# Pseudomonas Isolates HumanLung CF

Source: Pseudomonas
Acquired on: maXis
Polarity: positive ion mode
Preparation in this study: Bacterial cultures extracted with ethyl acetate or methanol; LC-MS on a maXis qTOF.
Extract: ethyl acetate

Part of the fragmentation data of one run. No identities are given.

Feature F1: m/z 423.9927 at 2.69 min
<Mz>289.008 290.010 291.010 320.999 333.989 334.992 335.987 377.979 378.983 395.988</Mz>
<y>58 19 17 21 100 35 21 43 21 58</y>

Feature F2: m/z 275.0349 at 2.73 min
<Mz>123.012 137.006 139.033 139.922 227.099 228.099 231.053 256.088 260.006 273.168</Mz>
<y>95 68 51 49 62 54 100 48 90 84</y>

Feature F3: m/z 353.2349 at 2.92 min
<Mz>161.056 163.075 202.136 204.146 218.174 286.980 331.223 351.213 351.290 353.230</Mz>
<y>7 9 9 8 13 8 8 14 8 100</y>

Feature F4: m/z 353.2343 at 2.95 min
<Mz>162.060 179.163 202.057 218.170 239.097 262.831 322.340 351.088 351.211 351.274</Mz>
<y>68 63 70 64 64 63 74 63 100 89</y>

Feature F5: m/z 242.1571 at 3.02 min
<Mz>159.066 168.078 184.026 184.077 185.083 191.032 208.038 234.871 240.137 242.155</Mz>
<y>20 11 8 34 12 9 9 8 15 100</y>

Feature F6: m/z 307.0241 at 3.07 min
<Mz>132.080 190.046 203.026 204.027 216.112 219.988 240.922 261.016 263.028 305.155</Mz>
<y>27 23 52 24 21 100 25 48 30 69</y>

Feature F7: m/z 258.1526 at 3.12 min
<Mz>130.067 159.069 172.076 186.088 200.074 238.063 256.088 256.132 256.168 258.149</Mz>
<y>31 100 31 48 32 32 35 31 96 93</y>

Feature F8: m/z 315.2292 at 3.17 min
<Mz>146.021 174.120 185.045 203.184 212.071 251.082 257.186 258.188 260.212 315.225</Mz>
<y>10 10 9 10 11 13 11 10 9 100</y>

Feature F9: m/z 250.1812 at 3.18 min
<Mz>107.088 119.046 147.040 163.158 181.032 189.084 190.030 216.148 245.171 246.178</Mz>
<y>17 29 19 18 17 38 55 17 100 89</y>

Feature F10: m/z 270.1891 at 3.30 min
<Mz>159.067 162.055 172.075 173.082 184.076 198.095 199.060 235.737 268.133 268.169</Mz>
<y>66 18 24 19 27 42 26 21 22 100</y>

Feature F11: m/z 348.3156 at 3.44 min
<Mz>104.071 152.981 162.108 184.077 189.021 256.266 266.135 301.297 309.170 346.206</Mz>
<y>35 31 33 35 33 100 32 43 31 54</y>

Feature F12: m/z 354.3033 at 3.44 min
<Mz>153.097 178.054 193.204 205.100 210.844 214.098 260.164 263.887 293.365 332.996</Mz>
<y>84 99 100 71 82 91 84 74 82 81</y>

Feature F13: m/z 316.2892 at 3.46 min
<Mz>138.045 189.223 197.095 257.194 265.178 296.210 299.081 299.242 309.776 314.211</Mz>
<y>18 20 17 17 18 19 16 16 16 100</y>

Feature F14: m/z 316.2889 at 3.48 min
<Mz>61.009 99.102 134.082 137.868 175.062 188.067 228.099 237.104 314.209 316.285</Mz>
<y>5 6 8 6 11 14 6 6 13 100</y>

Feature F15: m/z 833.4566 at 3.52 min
<Mz>120.090 263.331 310.130 319.015 421.229 437.192 438.196 439.193 563.337 723.749</Mz>
<y>4 5 5 4 4 100 21 12 4 5</y>

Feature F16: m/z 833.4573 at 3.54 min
<Mz>420.314 424.207 428.891 437.192 438.196 439.200 522.043 564.359 622.877 755.686</Mz>
<y>6 6 7 100 30 12 6 7 6 6</y>

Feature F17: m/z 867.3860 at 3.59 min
<Mz>249.203 334.989 400.063 437.191 438.202 452.027 453.167 454.166 455.166 544.268</Mz>
<y>4 4 4 7 6 5 100 45 11 5</y>

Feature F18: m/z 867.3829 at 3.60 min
<Mz>293.202 311.031 324.931 437.190 453.165 454.170 455.165 456.164 595.277 743.033</Mz>
<y>4 4 4 6 100 25 11 8 4 4</y>

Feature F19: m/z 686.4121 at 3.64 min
<Mz>130.071 268.758 270.184 271.187 272.200 273.204 274.203 437.190 438.193 508.158</Mz>
<y>3 3 51 15 100 9 5 16 6 3</y>

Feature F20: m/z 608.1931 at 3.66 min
<Mz>111.046 293.952 303.027 320.182 337.233 338.241 338.294 341.230 437.195 439.229</Mz>
<y>7 6 7 6 100 13 9 7 7 7</y>

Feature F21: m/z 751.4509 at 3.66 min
<Mz>193.240 292.164 332.289 337.235 338.237 339.243 437.190 438.195 525.919 541.450</Mz>
<y>6 7 6 100 24 9 56 26 8 9</y>

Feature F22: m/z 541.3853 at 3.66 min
<Mz>114.957 159.821 169.823 270.185 271.190 272.200 273.203 293.205 437.192 438.198</Mz>
<y>4 4 4 85 16 100 20 6 7 4</y>

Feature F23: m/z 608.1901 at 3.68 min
<Mz>302.258 305.025 335.277 337.235 338.239 349.022 392.001 422.181 437.159 437.197</Mz>
<y>8 8 9 100 20 7 7 8 13 8</y>

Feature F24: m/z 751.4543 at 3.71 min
<Mz>135.002 335.269 337.233 337.792 338.236 339.239 420.070 437.191 438.193 522.858</Mz>
<y>7 7 100 7 36 10 8 71 36 6</y>

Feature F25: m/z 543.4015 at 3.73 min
<Mz>104.904 133.906 220.938 270.184 271.188 272.200 273.204 274.204 437.191 438.200</Mz>
<y>3 3 3 31 3 100 18 7 12 4</y>

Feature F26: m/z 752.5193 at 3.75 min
<Mz>89.032 135.115 302.916 337.233 338.236 338.309 437.191 438.194 439.209 750.685</Mz>
<y>4 3 3 54 8 3 100 27 8 3</y>

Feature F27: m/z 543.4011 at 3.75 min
<Mz>122.144 228.977 259.164 262.889 270.185 271.186 272.199 273.203 437.192 439.200</Mz>
<y>3 3 4 3 32 8 100 22 5 4</y>

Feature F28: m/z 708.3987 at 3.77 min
<Mz>303.116 437.018 437.193 438.196 439.198 440.193</Mz>
<y>4 2 100 32 13 2</y>

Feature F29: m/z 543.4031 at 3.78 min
<Mz>90.900 159.062 270.185 271.185 272.200 273.203 387.026 437.192 438.189 479.179</Mz>
<y>3 3 25 7 100 27 3 8 6 3</y>

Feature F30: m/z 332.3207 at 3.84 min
<Mz>119.986 122.078 136.121 192.182 270.193 284.292 292.168 294.181 330.293 332.316</Mz>
<y>3 6 3 3 4 4 4 6 5 100</y>

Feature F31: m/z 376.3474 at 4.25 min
<Mz>132.102 251.070 257.929 264.922 268.262 307.085 311.916 328.317 335.218 376.343</Mz>
<y>14 8 7 7 7 9 9 12 6 100</y>

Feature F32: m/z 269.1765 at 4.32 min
<Mz>109.099 113.056 159.066 173.079 184.074 198.099 199.899 219.093 254.289 269.173</Mz>
<y>100 51 97 48 78 48 65 64 49 59</y>

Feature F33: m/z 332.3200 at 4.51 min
<Mz>116.078 138.010 148.016 149.040 153.124 162.075 253.310 284.294 285.298 330.300</Mz>
<y>46 24 28 20 21 27 30 30 21 100</y>

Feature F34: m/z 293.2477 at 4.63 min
<Mz>159.072 160.134 161.135 163.003 210.091 219.173 238.913 273.216 290.203 291.201</Mz>
<y>8 100 8 8 10 8 9 34 10 10</y>

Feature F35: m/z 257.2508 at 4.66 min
<Mz>138.181 164.958 175.063 186.059 186.094 188.077 196.992 197.121 242.100 257.252</Mz>
<y>18 19 100 15 15 37 14 18 15 14</y>

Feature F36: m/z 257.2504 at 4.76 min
<Mz>116.108 117.072 123.114 130.037 147.064 174.993 175.064 186.056 201.076 204.103</Mz>
<y>31 30 28 29 35 29 100 35 28 34</y>

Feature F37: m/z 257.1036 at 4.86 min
<Mz>45.950 146.055 167.044 170.958 175.058 189.067 241.178 251.944 252.870 257.103</Mz>
<y>53 57 54 49 100 49 55 48 47 82</y>

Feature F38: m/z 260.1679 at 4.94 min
<Mz>66.009 146.058 162.056 175.064 188.068 203.038 219.851 231.168 258.150 260.164</Mz>
<y>3 4 6 14 8 4 3 4 6 100</y>

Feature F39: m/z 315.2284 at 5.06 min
<Mz>100.118 134.960 160.076 175.062 176.067 188.071 189.075 293.318 312.229 313.233</Mz>
<y>18 17 22 91 19 26 22 18 33 100</y>

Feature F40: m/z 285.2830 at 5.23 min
<Mz>65.076 118.160 146.058 147.068 175.063 177.060 186.055 188.073 196.961 230.112</Mz>
<y>14 14 29 20 100 15 49 32 16 14</y>

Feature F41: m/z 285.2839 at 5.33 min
<Mz>115.079 146.060 147.068 149.066 162.057 175.063 186.054 188.073 189.081 255.948</Mz>
<y>14 24 33 13 13 100 61 24 14 15</y>

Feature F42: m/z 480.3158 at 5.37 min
<Mz>198.053 206.026 276.159 277.163 308.296 339.289 340.294 341.289 419.255 462.294</Mz>
<y>12 14 100 19 12 97 28 12 10 59</y>

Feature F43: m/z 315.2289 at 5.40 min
<Mz>143.060 146.062 159.064 174.058 175.061 258.959 296.330 311.013 313.207 313.357</Mz>
<y>39 40 51 48 100 42 90 40 92 46</y>

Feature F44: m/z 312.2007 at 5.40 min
<Mz>175.065 176.064 188.070 189.079 194.046 214.092 224.916 233.157 296.341 312.197</Mz>
<y>80 90 68 42 39 43 41 46 50 100</y>

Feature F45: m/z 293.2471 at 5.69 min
<Mz>129.052 130.048 142.120 150.028 160.132 161.135 171.135 273.213 284.166 293.243</Mz>
<y>10 10 16 10 100 10 11 11 13 24</y>

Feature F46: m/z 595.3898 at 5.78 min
<Mz>135.001 185.991 199.098 306.866 326.928 392.029 392.885 420.862 509.266 547.933</Mz>
<y>71 74 82 92 89 69 69 69 100 71</y>

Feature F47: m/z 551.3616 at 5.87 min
<Mz>201.082 226.953 240.904 344.192 379.180 400.935 418.885 481.683 549.335 551.355</Mz>
<y>7 7 8 7 7 7 7 7 8 100</y>

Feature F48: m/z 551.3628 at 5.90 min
<Mz>133.086 162.945 280.879 308.253 393.287 413.996 439.176 465.242 526.984 549.393</Mz>
<y>78 98 78 100 74 80 83 81 85 98</y>

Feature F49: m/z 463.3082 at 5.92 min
<Mz>126.059 240.972 258.182 276.921 288.084 337.163 363.954 365.147 460.327 463.302</Mz>
<y>10 10 8 9 12 9 11 12 12 100</y>

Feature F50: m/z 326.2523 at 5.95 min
<Mz>153.898 159.067 159.093 172.072 184.167 198.092 265.055 267.265 303.297 324.235</Mz>
<y>33 53 35 100 32 29 27 27 29 27</y>

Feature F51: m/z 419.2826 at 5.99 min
<Mz>172.065 220.932 284.945 313.217 367.447 396.929 409.184 416.237 416.304 417.241</Mz>
<y>81 84 79 89 79 86 79 98 100 81</y>

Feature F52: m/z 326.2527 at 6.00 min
<Mz>163.049 165.080 172.074 175.056 185.095 198.100 228.135 267.269 285.273 324.230</Mz>
<y>50 50 100 53 57 50 52 49 57 57</y>

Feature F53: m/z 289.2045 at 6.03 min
<Mz>66.012 147.063 175.059 199.980 218.070 234.158 249.100 269.260 287.122 287.182</Mz>
<y>30 41 74 32 25 30 27 24 27 100</y>

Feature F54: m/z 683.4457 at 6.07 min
<Mz>287.136 307.156 312.208 355.074 378.990 400.191 447.811 547.505 601.811 602.343</Mz>
<y>68 79 79 76 81 65 73 100 65 68</y>

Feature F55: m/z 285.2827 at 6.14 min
<Mz>158.959 174.067 175.061 186.051 188.071 188.092 188.174 244.266 283.217 285.279</Mz>
<y>34 33 91 100 42 33 30 46 37 40</y>

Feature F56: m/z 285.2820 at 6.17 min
<Mz>91.861 109.130 112.036 146.061 147.064 175.063 186.056 188.069 244.264 282.957</Mz>
<y>24 27 25 44 25 100 55 54 42 25</y>

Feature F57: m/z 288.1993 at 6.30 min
<Mz>147.063 175.061 186.054 188.072 244.262 247.076 259.087 286.180 286.277 288.195</Mz>
<y>6 19 7 5 8 5 6 50 19 100</y>

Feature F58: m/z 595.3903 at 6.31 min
<Mz>127.039 142.067 200.104 218.958 287.149 393.074 506.102 510.273 539.323 592.430</Mz>
<y>95 71 78 77 86 68 69 100 69 74</y>

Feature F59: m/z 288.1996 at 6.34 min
<Mz>77.924 102.119 147.064 175.061 186.051 248.843 248.909 257.089 286.179 286.274</Mz>
<y>13 11 15 23 13 11 10 11 100 35</y>

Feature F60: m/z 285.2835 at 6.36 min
<Mz>49.024 111.118 136.956 141.960 175.061 176.074 186.052 244.263 267.881 268.258</Mz>
<y>29 24 26 25 100 41 95 48 28 27</y>

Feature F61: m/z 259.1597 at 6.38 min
<Mz>106.008 140.042 144.045 150.057 151.048 157.049 175.061 257.102 257.243 259.156</Mz>
<y>7 6 7 8 6 7 22 14 9 100</y>

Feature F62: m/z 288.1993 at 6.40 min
<Mz>174.057 175.065 176.064 186.054 189.081 273.221 286.179 286.239 286.280 286.318</Mz>
<y>23 27 19 37 26 32 100 16 15 18</y>

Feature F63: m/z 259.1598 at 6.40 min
<Mz>50.998 85.952 133.058 158.052 162.032 171.067 199.966 235.105 257.246 259.157</Mz>
<y>22 21 21 22 20 21 21 24 22 100</y>

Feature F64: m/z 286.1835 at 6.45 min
<Mz>159.067 175.061 186.053 187.056 188.072 200.090 202.085 267.862 277.057 286.179</Mz>
<y>7 27 16 11 13 7 8 7 9 100</y>

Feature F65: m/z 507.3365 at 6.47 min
<Mz>111.040 155.067 190.026 206.022 227.120 295.784 302.165 304.191 449.379 507.330</Mz>
<y>4 11 4 6 5 4 6 13 4 100</y>

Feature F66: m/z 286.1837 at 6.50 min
<Mz>58.078 121.106 149.137 174.038 175.061 176.064 186.054 188.071 247.138 284.159</Mz>
<y>27 29 26 30 100 42 65 25 25 46</y>

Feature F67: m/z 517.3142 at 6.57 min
<Mz>300.084 301.097 313.094 314.111 399.210 411.203 481.287 499.293 500.298 501.304</Mz>
<y>9 8 12 10 9 9 32 100 22 9</y>

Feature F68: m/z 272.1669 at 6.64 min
<Mz>157.054 158.956 163.006 166.816 171.135 188.917 223.091 229.110 242.153 270.310</Mz>
<y>82 80 74 73 76 70 72 76 72 100</y>

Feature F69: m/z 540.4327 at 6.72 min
<Mz>312.087 313.100 326.110 340.319 383.173 409.197 411.201 412.208 437.223 525.310</Mz>
<y>37 100 29 22 32 32 30 26 28 84</y>

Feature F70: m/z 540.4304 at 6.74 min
<Mz>283.261 313.094 314.100 340.320 411.207 412.210 437.222 451.236 525.312 526.310</Mz>
<y>65 100 63 58 66 61 65 64 100 47</y>

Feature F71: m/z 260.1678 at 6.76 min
<Mz>147.064 175.064 176.069 188.070 194.210 242.952 250.868 258.102 258.148 258.268</Mz>
<y>40 100 58 32 34 30 30 32 68 36</y>

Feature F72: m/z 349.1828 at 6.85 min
<Mz>119.087 190.965 213.017 221.006 221.133 309.199 316.172 329.217 329.668 349.178</Mz>
<y>5 6 6 5 6 5 5 5 5 100</y>

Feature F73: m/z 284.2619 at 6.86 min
<Mz>82.970 97.989 150.189 158.068 175.063 186.054 189.079 231.768 247.279 256.296</Mz>
<y>31 32 30 28 57 100 28 28 28 33</y>

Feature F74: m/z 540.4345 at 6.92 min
<Mz>196.075 299.074 300.087 313.096 314.104 351.114 383.174 411.203 437.217 525.310</Mz>
<y>30 27 42 43 31 36 61 40 41 100</y>

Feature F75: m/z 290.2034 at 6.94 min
<Mz>134.109 147.063 158.115 160.132 162.902 175.063 262.135 273.218 288.194 288.296</Mz>
<y>8 6 8 30 7 32 8 14 100 13</y>

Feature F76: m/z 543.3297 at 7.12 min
<Mz>300.086 313.097 327.114 339.110 411.206 437.220 451.240 507.294 525.309 526.313</Mz>
<y>15 29 14 15 22 28 18 36 100 29</y>

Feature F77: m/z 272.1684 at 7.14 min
<Mz>135.002 158.961 159.050 180.083 212.230 228.119 233.939 235.097 270.190 270.238</Mz>
<y>100 66 47 48 44 44 44 44 64 44</y>

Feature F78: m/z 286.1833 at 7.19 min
<Mz>90.973 172.081 174.049 175.062 178.998 186.053 188.066 244.136 276.167 284.255</Mz>
<y>41 39 44 100 36 59 69 37 37 73</y>

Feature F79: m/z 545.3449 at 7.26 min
<Mz>313.091 507.297 508.303 509.312 510.312 525.313 526.308 527.325 528.326 543.320</Mz>
<y>33 32 54 28 31 29 32 58 38 100</y>

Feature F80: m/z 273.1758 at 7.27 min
<Mz>156.060 158.965 171.067 173.066 174.054 215.124 222.126 243.123 264.172 271.075</Mz>
<y>69 65 69 75 65 69 75 65 66 100</y>

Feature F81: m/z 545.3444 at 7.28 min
<Mz>300.085 313.095 507.302 509.318 510.316 525.311 527.327 528.331 543.321 545.337</Mz>
<y>22 22 24 22 23 37 100 32 28 92</y>

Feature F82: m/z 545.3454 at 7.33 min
<Mz>300.087 301.093 313.097 341.126 507.298 508.307 509.313 527.325 528.330 543.321</Mz>
<y>23 17 21 15 21 15 46 100 36 28</y>

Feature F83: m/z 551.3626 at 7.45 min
<Mz>94.114 219.172 220.178 270.277 271.280 272.285 296.197 313.101 548.467 549.469</Mz>
<y>8 62 19 49 19 11 8 9 100 40</y>

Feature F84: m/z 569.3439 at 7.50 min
<Mz>270.279 301.099 322.063 423.200 449.215 551.325 552.344 553.344 566.295 567.320</Mz>
<y>65 40 38 37 50 100 43 51 44 80</y>

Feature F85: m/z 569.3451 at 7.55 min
<Mz>313.095 329.095 423.204 533.338 534.329 535.328 551.327 552.330 554.331 567.317</Mz>
<y>49 39 54 38 40 44 78 63 53 100</y>

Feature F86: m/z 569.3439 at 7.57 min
<Mz>270.280 313.094 329.090 339.109 423.201 551.323 552.325 553.341 554.343 567.324</Mz>
<y>46 30 29 46 31 61 28 100 46 56</y>

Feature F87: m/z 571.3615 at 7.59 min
<Mz>313.091 423.208 449.222 463.239 535.333 551.328 553.339 554.344 568.318 569.330</Mz>
<y>18 24 22 17 23 30 57 19 19 100</y>

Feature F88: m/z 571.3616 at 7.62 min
<Mz>300.088 301.096 313.095 535.326 536.330 551.326 553.339 554.344 569.336 571.353</Mz>
<y>20 18 22 26 24 22 40 34 91 100</y>

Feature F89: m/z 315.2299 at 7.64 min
<Mz>146.055 165.126 175.063 180.064 237.218 288.165 296.326 312.264 313.203 313.278</Mz>
<y>50 46 79 61 48 45 68 74 100 48</y>

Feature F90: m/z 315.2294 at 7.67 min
<Mz>146.060 174.041 238.815 253.789 254.276 274.213 294.895 296.335 313.215 315.225</Mz>
<y>10 8 8 8 8 8 10 11 16 100</y>

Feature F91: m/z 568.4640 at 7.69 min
<Mz>300.093 301.095 329.092 355.145 368.351 451.228 477.245 535.332 536.333 553.336</Mz>
<y>32 39 24 25 41 46 31 36 31 100</y>

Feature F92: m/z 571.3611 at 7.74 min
<Mz>300.090 312.084 313.095 535.326 551.323 552.321 553.339 554.344 568.453 569.337</Mz>
<y>21 20 36 30 23 23 100 45 23 52</y>

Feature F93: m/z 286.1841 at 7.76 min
<Mz>83.080 143.055 144.893 167.062 175.064 200.081 215.202 249.139 256.150 277.168</Mz>
<y>40 45 42 42 83 41 43 64 100 39</y>

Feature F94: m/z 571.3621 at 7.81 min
<Mz>299.078 300.091 313.095 327.111 411.203 535.335 551.332 553.339 554.348 569.330</Mz>
<y>16 16 31 14 25 20 21 100 45 33</y>

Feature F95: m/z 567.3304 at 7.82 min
<Mz>300.086 313.097 322.072 337.100 341.125 393.204 411.201 465.257 535.341 553.339</Mz>
<y>56 100 62 49 62 41 97 45 45 45</y>

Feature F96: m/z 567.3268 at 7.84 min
<Mz>283.094 299.082 299.115 313.094 322.075 339.068 411.207 465.253 551.319 553.342</Mz>
<y>33 33 36 47 36 33 55 54 33 100</y>

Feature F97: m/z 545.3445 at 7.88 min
<Mz>242.151 313.095 327.114 341.132 355.149 509.314 510.316 527.329 528.330 545.336</Mz>
<y>12 19 12 13 13 31 22 88 31 100</y>

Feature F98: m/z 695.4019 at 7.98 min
<Mz>133.084 161.084 209.120 283.282 299.200 442.984 488.890 553.505 653.035 695.394</Mz>
<y>8 10 10 8 12 9 8 9 10 100</y>

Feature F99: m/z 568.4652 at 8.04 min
<Mz>300.091 301.095 313.099 411.207 412.217 437.223 439.236 535.333 553.343 554.347</Mz>
<y>31 26 45 45 28 30 31 87 100 42</y>

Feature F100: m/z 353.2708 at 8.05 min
<Mz>148.909 180.144 195.104 199.028 220.935 321.266 321.332 335.299 338.340 339.238</Mz>
<y>63 50 51 63 62 66 68 54 100 49</y>
